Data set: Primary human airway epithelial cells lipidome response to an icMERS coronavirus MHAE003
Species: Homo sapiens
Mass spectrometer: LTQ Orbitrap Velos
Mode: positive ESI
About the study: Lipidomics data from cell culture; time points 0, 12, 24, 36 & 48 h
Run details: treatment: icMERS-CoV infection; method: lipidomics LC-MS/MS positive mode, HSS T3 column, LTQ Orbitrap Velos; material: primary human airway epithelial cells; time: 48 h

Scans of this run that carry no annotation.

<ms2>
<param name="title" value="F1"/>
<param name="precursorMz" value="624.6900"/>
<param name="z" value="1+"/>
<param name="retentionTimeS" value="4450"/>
<Mz>299.3153 303.0731 303.9251 337.8942 356.7103 367.6633 368.6631 381.7119 385.7183 409.8487 423.9251 424.6989 451.7847 452.8224 454.8215 456.7209 493.8736 494.8123 495.9496 497.0613 512.7092 535.9321 536.8415 566.5271 568.4021 578.9109 579.9571 588.8780 606.0052 606.9341 607.7957</Mz>
<abundance>104 407 52 42 103 131 199 62 101 41 76 50 39 99 64 41 187 118 65 39 76 288 402 50 136 152 39 94 175 999 68</abundance>
</ms2>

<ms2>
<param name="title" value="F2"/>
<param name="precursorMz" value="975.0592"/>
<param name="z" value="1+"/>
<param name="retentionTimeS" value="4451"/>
<Mz>217.2678 606.8475 618.9507 619.9241 647.9952 649.8113 650.9909 651.7878 673.8988 675.7815 676.7124 677.9255 703.8466 719.9270 891.2252 899.2883 901.3303 912.2581 915.1147 916.1064 917.1854 918.2494 919.2488 920.0889 922.2749 929.3187 930.3177 938.4794 939.3728 940.2715 941.0876 942.4752 946.5925 956.2784 957.2814 958.2681</Mz>
<abundance>68 78 64 42 36 117 52 131 51 374 59 212 192 30 36 49 30 68 52 40 76 64 86 143 166 63 35 51 105 666 57 40 40 433 954 999</abundance>
</ms2>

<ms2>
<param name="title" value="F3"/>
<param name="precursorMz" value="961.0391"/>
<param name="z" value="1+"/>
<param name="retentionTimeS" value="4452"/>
<Mz>203.1870 577.8347 595.0186 602.8773 606.7622 617.8728 620.8777 635.0020 635.8738 636.8765 661.0278 661.8656 663.0198 687.8369 704.9976 873.3441 886.4464 889.3296 899.2811 900.2537 901.1790 902.2037 903.2534 904.2958 905.2498 908.2804 914.3280 915.1851 917.3248 924.2764 925.2872 926.2206 927.1964 942.3629 943.4181 944.2614</Mz>
<abundance>24 48 19 24 61 19 22 27 50 29 19 28 27 27 20 20 18 19 56 74 33 20 44 27 69 152 26 22 24 34 110 999 26 197 545 761</abundance>
</ms2>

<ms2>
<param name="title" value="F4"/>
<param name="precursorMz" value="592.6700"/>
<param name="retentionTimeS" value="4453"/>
<Mz>338.3781 592.6748</Mz>
<abundance>17 999</abundance>
</ms2>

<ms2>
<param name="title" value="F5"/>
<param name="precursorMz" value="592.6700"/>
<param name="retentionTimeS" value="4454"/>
<Mz>468.7613</Mz>
<abundance>999</abundance>
</ms2>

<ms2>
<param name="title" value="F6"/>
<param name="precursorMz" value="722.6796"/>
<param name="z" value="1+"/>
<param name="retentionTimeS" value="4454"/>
<Mz>184.0734 282.3158 338.3781 344.3521 352.3932 356.3881 382.4020 408.4557 408.8706 452.4752 576.6443 604.6761 632.7063</Mz>
<abundance>11 16 158 18 95 11 10 10 10 11 203 44 999</abundance>
</ms2>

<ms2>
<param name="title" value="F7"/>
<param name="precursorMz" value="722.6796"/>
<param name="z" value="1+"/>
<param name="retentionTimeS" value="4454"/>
<Mz>369.4348 400.4865 548.7468 576.8213 592.7772 604.9750 632.9028 633.9006 634.9342 661.7323 662.8097 665.9935 676.1342 680.9216 686.8091 703.9512 704.9067 705.8175</Mz>
<abundance>855 26 16 176 14 51 999 28 18 28 28 11 11 11 10 32 76 137</abundance>
</ms2>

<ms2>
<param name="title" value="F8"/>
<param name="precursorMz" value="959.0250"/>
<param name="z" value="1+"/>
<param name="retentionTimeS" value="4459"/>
<Mz>538.8547 634.9372 635.9821 867.3076 886.2566 899.1759 900.3704 904.2766 907.2339 913.3958 923.4237 924.4644 925.2650 925.9076 941.3361 942.3160 943.2850</Mz>
<abundance>20 10 16 16 21 16 12 20 105 10 15 73 999 38 82 145 328</abundance>
</ms2>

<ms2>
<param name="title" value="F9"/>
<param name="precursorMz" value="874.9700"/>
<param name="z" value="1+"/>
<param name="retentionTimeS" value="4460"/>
<Mz>562.8234 575.8026 578.8516 590.8557 594.9385 603.6946 618.8465 840.1970 856.2828 857.2678 858.2334</Mz>
<abundance>142 141 89 182 65 73 86 85 164 916 999</abundance>
</ms2>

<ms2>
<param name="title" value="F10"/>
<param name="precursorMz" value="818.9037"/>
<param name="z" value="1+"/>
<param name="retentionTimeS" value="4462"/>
<Mz>506.8103 534.7655 562.7739 582.7831 758.9473 773.0947 801.0848 802.1614 803.2545</Mz>
<abundance>53 79 145 49 58 135 939 999 47</abundance>
</ms2>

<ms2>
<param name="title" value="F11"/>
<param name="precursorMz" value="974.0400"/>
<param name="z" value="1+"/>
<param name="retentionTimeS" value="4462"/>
<Mz>217.2530 380.6761 438.7075 605.9048 606.8945 634.0583 648.8265 649.7782 650.9147 658.9923 673.9438 674.9122 677.0381 689.9137 717.0853 718.0042 719.0026 899.4888 900.4117 912.9265 914.2495 915.3911 916.3257 917.1781 918.2321 921.0630 928.3583 932.2311 938.3939 939.2925 940.2191 943.3741 955.3375 956.3336 957.2997 958.2083</Mz>
<abundance>43 27 26 29 33 36 113 53 78 26 35 50 52 44 138 141 44 35 28 33 71 32 49 34 91 50 43 26 106 528 27 28 321 749 999 28</abundance>
</ms2>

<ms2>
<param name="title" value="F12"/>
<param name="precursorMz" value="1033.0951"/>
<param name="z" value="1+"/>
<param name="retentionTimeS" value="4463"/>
<Mz>220.2138 570.6893 668.8876 681.1459 692.8607 696.8391 751.8711 773.1143 775.2312 776.2632 777.1117 794.9406 864.8960 896.8329 907.0780 928.0688 956.3121 963.3302 968.0513 970.3636 972.9390 975.2241 977.1106 978.2788 980.5441 984.2418 987.3663 989.4047 991.3871 997.2804 998.3760 1000.0195 1001.1025 1014.6266 1015.3468 1016.1958</Mz>
<abundance>52 61 52 48 46 59 46 52 78 141 89 46 47 52 82 79 45 61 45 101 63 124 927 106 48 114 130 73 50 123 352 465 71 220 999 394</abundance>
</ms2>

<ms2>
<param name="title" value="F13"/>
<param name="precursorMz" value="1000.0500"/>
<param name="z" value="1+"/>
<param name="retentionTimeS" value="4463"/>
<Mz>95.0862 97.1015 106.9095 123.1158 136.1634 154.0436 167.8973 175.2138 243.1763 291.8259 294.9193 417.5132 475.3824 542.3441 590.6389 627.0966 643.7664 876.1415 982.0469</Mz>
<abundance>746 807 668 758 470 518 468 634 999 558 572 501 595 605 493 525 532 523 844</abundance>
</ms2>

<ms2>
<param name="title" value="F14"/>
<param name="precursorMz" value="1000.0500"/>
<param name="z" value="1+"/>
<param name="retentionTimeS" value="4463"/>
<Mz>577.8256 632.0060 661.9619 674.0258 674.8894 700.9836 704.3051 715.9307 717.8766 743.9855 746.0242 771.9618 790.2317 872.3433 900.3103 902.2205 924.1296 926.3346 930.2705 940.3518 942.2521 944.2473 953.3293 954.4928 956.3317 958.4288 964.2155 965.5070 966.5332 968.2156 970.3359 971.4141 972.4310 982.3359 983.3761 984.1752</Mz>
<abundance>18 31 22 29 17 17 20 44 48 53 32 26 19 18 22 26 25 28 24 58 32 130 18 20 20 33 80 51 42 47 30 24 22 999 113 17</abundance>
</ms2>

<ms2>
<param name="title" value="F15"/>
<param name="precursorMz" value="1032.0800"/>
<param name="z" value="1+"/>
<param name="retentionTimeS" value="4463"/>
<Mz>90.0087 105.9408 106.9047 112.1305 120.9785 121.1001 123.1179 173.0960 180.0573 184.0714 191.1799 220.8843 363.0973 442.4362 588.6703 621.9051 700.7286 704.3881 958.2392 974.0178 975.8682 1014.1194 1032.0646</Mz>
<abundance>40 36 35 39 40 48 57 68 34 58 53 46 44 36 51 48 41 36 39 46 216 65 999</abundance>
</ms2>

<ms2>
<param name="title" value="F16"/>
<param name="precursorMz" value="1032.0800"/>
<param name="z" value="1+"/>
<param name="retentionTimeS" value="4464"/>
<Mz>499.6741 541.5398 555.5739 569.6614 578.9077 648.7930 676.9133 681.9012 723.6545 733.0002 737.9670 744.8400 775.1169 776.1852 780.0769 794.0437 892.4067 921.2626 937.3766 942.0942 948.1742 958.2959 962.3677 969.3998 974.3842 975.4622 976.1473 977.1272 979.1630 990.3209 996.4678 997.4435 1002.3876 1013.5098 1014.3778 1015.3499</Mz>
<abundance>40 41 30 43 29 30 37 41 29 43 31 43 143 150 48 44 34 38 31 37 48 36 43 259 54 53 521 45 78 30 183 131 29 150 999 250</abundance>
</ms2>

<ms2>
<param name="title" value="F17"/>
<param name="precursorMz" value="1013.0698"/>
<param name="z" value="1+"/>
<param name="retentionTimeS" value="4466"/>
<Mz>424.2877 577.6156 662.0664 714.0034 747.5615 828.1813 846.2256 882.2816 894.8245 902.4081 916.2333 926.1387 938.0334 940.3813 942.2986 944.1891 952.2676 954.2124 955.3441 956.2202 957.3652 958.2590 967.2751 968.3896 970.3265 971.3145 972.3311 977.5496 978.3673 979.4275 980.4420 981.4424 984.5090 986.4840 996.2534 997.3752</Mz>
<abundance>16 18 19 17 25 23 15 27 23 15 17 16 19 25 21 17 18 41 29 54 28 385 18 34 19 19 46 18 61 60 24 22 21 35 999 189</abundance>
</ms2>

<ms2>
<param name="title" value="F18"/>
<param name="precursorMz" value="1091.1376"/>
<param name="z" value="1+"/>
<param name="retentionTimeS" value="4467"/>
<Mz>95.0855 97.1004 106.9079 109.1012 113.0603 123.1173 131.0701 149.0592 195.8620 260.8168 347.1706 431.3381 475.3908 517.4018 629.5206 657.6574 753.4802 856.9534 866.7609 885.8885 899.2484 921.8148 922.8207 977.8842 978.8840 1033.9464 1034.9458 1073.0741 1091.1417</Mz>
<abundance>32 14 17 34 20 22 36 20 13 12 11 15 13 16 50 16 11 15 37 12 12 66 355 124 999 40 288 24 310</abundance>
</ms2>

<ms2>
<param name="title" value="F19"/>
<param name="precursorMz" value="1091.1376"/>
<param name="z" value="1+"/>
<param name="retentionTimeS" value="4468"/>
<Mz>629.7129 978.2032 979.1659 990.4269 1034.2107 1035.2278 1036.1051 1072.4435 1073.4121</Mz>
<abundance>23 16 115 12 135 999 48 24 66</abundance>
</ms2>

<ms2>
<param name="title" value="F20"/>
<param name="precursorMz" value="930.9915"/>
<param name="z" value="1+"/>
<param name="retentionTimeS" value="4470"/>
<Mz>575.9182 594.9983 631.8612 878.3110 896.2599 912.3356 913.5217 914.2819 915.1047</Mz>
<abundance>14 45 13 11 33 20 123 999 16</abundance>
</ms2>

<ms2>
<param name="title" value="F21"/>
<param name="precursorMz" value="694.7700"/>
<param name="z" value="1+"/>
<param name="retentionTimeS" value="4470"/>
<Mz>380.6956 676.0950 677.0853</Mz>
<abundance>58 999 117</abundance>
</ms2>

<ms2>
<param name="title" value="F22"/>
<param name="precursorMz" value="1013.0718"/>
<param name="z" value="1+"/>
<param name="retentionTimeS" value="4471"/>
<Mz>574.9006 593.0418 686.8228 718.9341 747.0601 787.0325 789.0519 897.2502 899.2833 909.2759 910.3583 915.3289 937.0885 939.1591 940.3524 949.4017 953.3088 955.3173 956.2849 957.2809 958.0219 959.0334 960.4734 966.3336 967.4274 969.2155 971.3177 977.3551 978.3947 980.5134 981.2717 983.4061 985.4176 994.4425 995.3275 996.3911</Mz>
<abundance>22 26 33 24 27 20 18 38 32 21 24 35 25 30 24 22 64 42 57 320 30 20 34 72 73 43 25 69 139 25 45 31 22 78 999 167</abundance>
</ms2>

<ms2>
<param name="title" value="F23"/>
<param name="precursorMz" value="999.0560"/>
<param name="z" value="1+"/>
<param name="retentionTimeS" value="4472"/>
<Mz>95.0857 95.9379 97.1012 109.1009 111.1181 123.1173 137.1315 434.0698 459.3503 501.4470 512.6822 525.9232 674.8877 693.7935 724.9371 882.3998 942.9315 981.0436</Mz>
<abundance>566 260 526 541 416 999 422 341 298 353 272 497 313 371 310 338 434 982</abundance>
</ms2>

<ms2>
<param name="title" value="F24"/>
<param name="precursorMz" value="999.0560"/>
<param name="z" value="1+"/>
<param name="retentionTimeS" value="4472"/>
<Mz>578.5201 596.8773 658.9772 662.9816 675.0215 714.9762 731.0474 733.1595 759.1985 799.3169 829.1599 857.2635 873.2599 881.0114 886.3832 899.3595 901.2526 915.3776 923.3572 925.3868 937.4904 939.4083 941.3336 942.5854 943.3632 944.2500 953.3467 954.6431 955.4457 957.4785 963.4340 964.3174 967.3418 980.4989 981.3563 982.4296</Mz>
<abundance>15 16 15 15 15 19 16 28 22 18 16 20 18 17 20 19 20 17 21 32 15 66 40 27 86 22 22 15 25 14 83 26 17 56 999 122</abundance>
</ms2>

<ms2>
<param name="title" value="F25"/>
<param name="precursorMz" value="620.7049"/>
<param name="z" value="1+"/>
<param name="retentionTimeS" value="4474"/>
<Mz>620.2005 621.0002</Mz>
<abundance>128 999</abundance>
</ms2>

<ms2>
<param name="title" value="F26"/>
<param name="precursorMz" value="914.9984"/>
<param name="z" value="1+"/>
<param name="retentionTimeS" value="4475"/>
<Mz>536.8434 574.9713 575.8953 576.8988 577.7244 578.7399 590.9513 592.9067 593.9028 603.7521 618.9297 630.8618 647.9393 680.2000 817.1443 818.0901 842.2037 855.3164 856.2460 857.3928 858.2007 859.3391 860.1425 870.1616 871.2189 873.2672 879.2480 880.2150 881.2198 883.2279 884.2877 887.3792 888.2760 897.2523 898.2435 899.2324</Mz>
<abundance>36 27 31 32 361 50 32 79 35 177 34 36 32 24 35 48 25 36 61 63 87 28 50 25 43 52 25 140 164 55 56 28 33 460 999 340</abundance>
</ms2>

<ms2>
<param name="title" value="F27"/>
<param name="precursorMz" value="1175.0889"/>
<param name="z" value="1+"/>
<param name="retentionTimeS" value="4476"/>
<Mz>530.5557 594.9772 612.9478 628.9095 670.2184 687.9840 796.1107 807.1323 853.0710 865.2362 876.1895 891.0836 902.4019 904.1390 921.9515 922.9309 923.8298 955.4058 966.4526 1077.3521 1087.4615 1089.3214 1095.3324 1098.5828 1115.5697 1117.3914 1118.2446 1119.3956 1123.8285 1126.4518 1128.9055 1131.0966 1143.5265 1156.5662 1157.5140 1158.5984</Mz>
<abundance>55 45 38 52 59 34 33 33 47 50 45 61 33 55 62 187 40 49 36 37 68 37 43 40 96 125 40 345 31 31 74 66 36 78 999 112</abundance>
</ms2>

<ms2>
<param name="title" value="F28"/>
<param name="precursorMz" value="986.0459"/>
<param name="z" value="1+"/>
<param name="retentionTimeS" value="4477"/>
<Mz>283.3086 605.1412 646.9948 647.9180 661.1426 661.9597 663.0341 675.2076 687.9386 702.9618 719.0802 731.0533 745.9426 873.3214 874.2852 899.3752 910.6200 924.3046 926.4052 927.3752 928.6180 929.3129 930.2560 931.1951 940.4006 941.4164 950.3168 951.4003 952.4269 953.3142 955.3782 956.5911 957.3928 968.3647 969.3984 970.3713</Mz>
<abundance>42 30 32 33 35 26 27 28 27 43 42 28 31 79 85 35 38 28 30 62 38 59 91 238 28 32 55 116 203 31 42 36 50 396 999 609</abundance>
</ms2>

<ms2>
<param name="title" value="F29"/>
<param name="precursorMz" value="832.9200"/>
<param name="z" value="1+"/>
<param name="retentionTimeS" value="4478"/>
<Mz>355.2930 576.6820 596.9990 663.8076 675.8511 679.1185 773.1289 787.1281 798.1396 799.1786 803.1285 815.1975 816.2004</Mz>
<abundance>123 61 41 50 59 44 83 141 48 61 39 910 999</abundance>
</ms2>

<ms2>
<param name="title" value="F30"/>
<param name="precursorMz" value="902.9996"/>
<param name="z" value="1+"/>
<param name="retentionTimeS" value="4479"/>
<Mz>547.8801 563.8912 564.8318 575.8225 580.9479 589.9261 590.8815 594.9492 602.7687 603.7438 631.9695 650.8624 666.0343 666.9592 843.3223 845.1021 868.2606 884.2650 885.2391 886.1602</Mz>
<abundance>86 65 53 96 50 90 103 193 56 452 65 89 151 311 76 130 86 442 999 973</abundance>
</ms2>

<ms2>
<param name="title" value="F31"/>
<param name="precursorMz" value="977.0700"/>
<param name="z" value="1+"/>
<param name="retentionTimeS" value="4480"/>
<Mz>592.9576 607.1096 607.9266 620.8981 651.2068 651.9155 653.8788 677.7678 678.6016 679.9806 690.0754 872.0023 893.2062 900.3788 901.2837 902.5385 907.2705 914.0490 916.7013 918.1250 919.1129 920.1121 921.2950 922.1210 923.1536 924.2439 928.2992 940.2914 941.3601 942.2526 943.4576 948.3280 958.3450 959.3309 960.2736 961.2203</Mz>
<abundance>20 17 19 81 22 87 16 349 18 13 13 16 16 16 14 17 17 14 37 22 22 44 19 184 20 78 21 25 131 285 20 14 177 999 431 15</abundance>
</ms2>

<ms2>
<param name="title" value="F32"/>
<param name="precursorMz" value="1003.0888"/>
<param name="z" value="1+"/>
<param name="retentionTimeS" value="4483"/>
<Mz>106.9082 184.0743 203.1430 328.9328 418.7000 553.0574 702.0485 702.1926 711.6692 749.7783 859.9822 985.0633</Mz>
<abundance>346 540 999 324 311 340 301 335 354 292 355 645</abundance>
</ms2>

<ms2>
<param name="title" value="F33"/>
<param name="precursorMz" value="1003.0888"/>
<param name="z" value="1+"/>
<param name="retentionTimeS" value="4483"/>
<Mz>588.8848 592.9615 634.9686 659.9788 664.1604 676.9034 677.8707 678.9352 679.9435 736.3132 791.1559 837.4210 871.1742 888.7395 891.2297 901.1219 902.2213 930.8295 940.2982 942.5801 943.3997 944.3716 945.9252 947.4344 950.4344 959.0836 961.2657 967.4413 968.4561 971.3882 973.2694 984.6702 985.4015 986.2800 987.3450 993.6661</Mz>
<abundance>36 56 37 30 56 34 49 91 39 37 49 40 34 36 33 53 41 56 32 51 64 45 56 203 71 52 132 162 634 58 68 161 999 449 40 31</abundance>
</ms2>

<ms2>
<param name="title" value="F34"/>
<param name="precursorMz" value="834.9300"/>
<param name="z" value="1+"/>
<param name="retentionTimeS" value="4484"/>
<Mz>268.2998 269.3031 272.2950 273.2984 282.3152 283.3191 296.3313 297.3348 300.3261 301.3296 302.3327 324.3614 325.3659 328.3576 329.3611 330.3636 338.3771 352.3939 353.3978 356.3886 357.3920 358.3950 815.9130 816.9180 834.9312</Mz>
<abundance>13 8 53 37 13 14 35 23 139 121 23 10 8 43 47 9 6 9 12 45 47 14 20 39 999</abundance>
</ms2>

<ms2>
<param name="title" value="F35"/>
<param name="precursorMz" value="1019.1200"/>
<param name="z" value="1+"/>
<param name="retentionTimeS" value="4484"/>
<Mz>95.0852 95.9478 106.8627 121.1012 123.1163 160.2026 185.9340 246.2062 261.2681 338.8384 345.8225 346.8697 367.2726 474.9505 529.3017 639.9576 758.5765 762.1547 792.9614 962.8506 963.8616</Mz>
<abundance>506 342 368 437 800 302 317 385 343 337 398 364 364 353 344 345 396 366 416 999 493</abundance>
</ms2>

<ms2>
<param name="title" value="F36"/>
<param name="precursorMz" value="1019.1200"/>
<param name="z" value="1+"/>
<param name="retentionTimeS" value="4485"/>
<Mz>437.7587 551.7427 579.9004 607.8702 620.9216 625.0098 635.9740 663.9094 689.8295 695.9581 717.9489 719.9481 745.9952 766.2458 767.1030 908.1539 921.3413 922.4089 945.3156 947.3831 959.0938 960.0907 961.3024 962.2136 963.2653 964.2393 966.4639 970.2625 973.1351 976.1263 983.3988 984.4441 989.5682 1000.5449 1001.3871 1002.2291</Mz>
<abundance>16 18 26 37 65 13 19 15 22 27 63 31 21 14 13 16 21 22 21 16 29 20 26 16 79 99 19 25 14 15 141 75 14 88 999 155</abundance>
</ms2>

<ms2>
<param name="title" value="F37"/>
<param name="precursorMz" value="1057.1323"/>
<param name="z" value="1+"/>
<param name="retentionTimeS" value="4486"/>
<Mz>493.7800 575.7813 589.9818 603.8030 701.9481 703.9285 732.0574 757.9454 759.9626 772.0288 784.0378 786.0179 790.4321 805.0300 845.7682 927.3234 957.3215 983.5610 995.4336 996.4717 997.3544 999.3303 1000.4054 1001.3477 1004.3197 1009.4001 1011.3436 1012.2847 1014.4766 1021.4496 1022.3724 1023.4618 1025.4491 1029.4083 1039.2710 1040.3409</Mz>
<abundance>24 51 21 35 32 30 36 107 25 55 26 76 20 45 30 23 26 31 31 21 60 138 139 529 22 21 28 21 32 52 69 49 42 28 999 290</abundance>
</ms2>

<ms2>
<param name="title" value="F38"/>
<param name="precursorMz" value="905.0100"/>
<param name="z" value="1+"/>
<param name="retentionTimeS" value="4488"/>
<Mz>124.1119 168.8845 171.1121 177.8721 195.1486 203.1395 217.8816 311.0766 356.3906 441.1234 480.0494 480.9682 546.1895 576.6478 590.6638 591.6577 594.6562 595.6537 604.6360 605.5627 605.6049 647.7137 740.0637 757.4163 885.9827 886.9821</Mz>
<abundance>338 260 851 268 284 590 324 247 695 268 256 330 259 366 433 771 378 999 298 462 444 412 325 296 734 535</abundance>
</ms2>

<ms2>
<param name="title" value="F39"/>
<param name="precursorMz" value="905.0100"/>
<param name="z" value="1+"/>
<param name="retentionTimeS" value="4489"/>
<Mz>548.8638 551.8405 576.8433 577.8359 578.7963 580.7692 590.9517 591.9626 592.9427 595.8754 603.5736 604.7963 605.8105 606.8702 607.9719 620.8170 637.7836 647.8281 648.9019 651.9722 765.6653 807.1560 845.0901 846.0728 847.0353 849.1978 858.4595 859.3474 861.4536 869.0621 870.1429 873.1844 886.3599 887.3407 888.2056 888.8374</Mz>
<abundance>58 42 41 77 26 27 44 52 33 61 93 154 238 51 26 28 27 59 102 29 27 36 40 26 32 37 30 35 28 39 26 31 377 715 999 27</abundance>
</ms2>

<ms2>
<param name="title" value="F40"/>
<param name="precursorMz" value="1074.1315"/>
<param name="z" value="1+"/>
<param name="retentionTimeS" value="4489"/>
<Mz>625.9656 653.8378 681.8036 689.9533 709.8537 717.9232 719.0475 720.0503 737.8433 746.2877 772.1703 774.0054 775.1687 794.0912 818.1508 819.1338 836.8221 977.6978 998.1877 1004.4456 1012.4065 1015.2472 1017.3091 1018.2279 1019.2776 1020.4103 1022.4619 1028.0896 1028.7383 1029.4192 1039.6782 1040.5328 1056.5631 1057.3796 1058.3339 1059.3121</Mz>
<abundance>60 62 68 127 127 126 130 83 309 57 45 79 53 166 122 86 62 45 294 68 160 71 112 100 462 145 74 630 49 54 66 237 193 999 334 44</abundance>
</ms2>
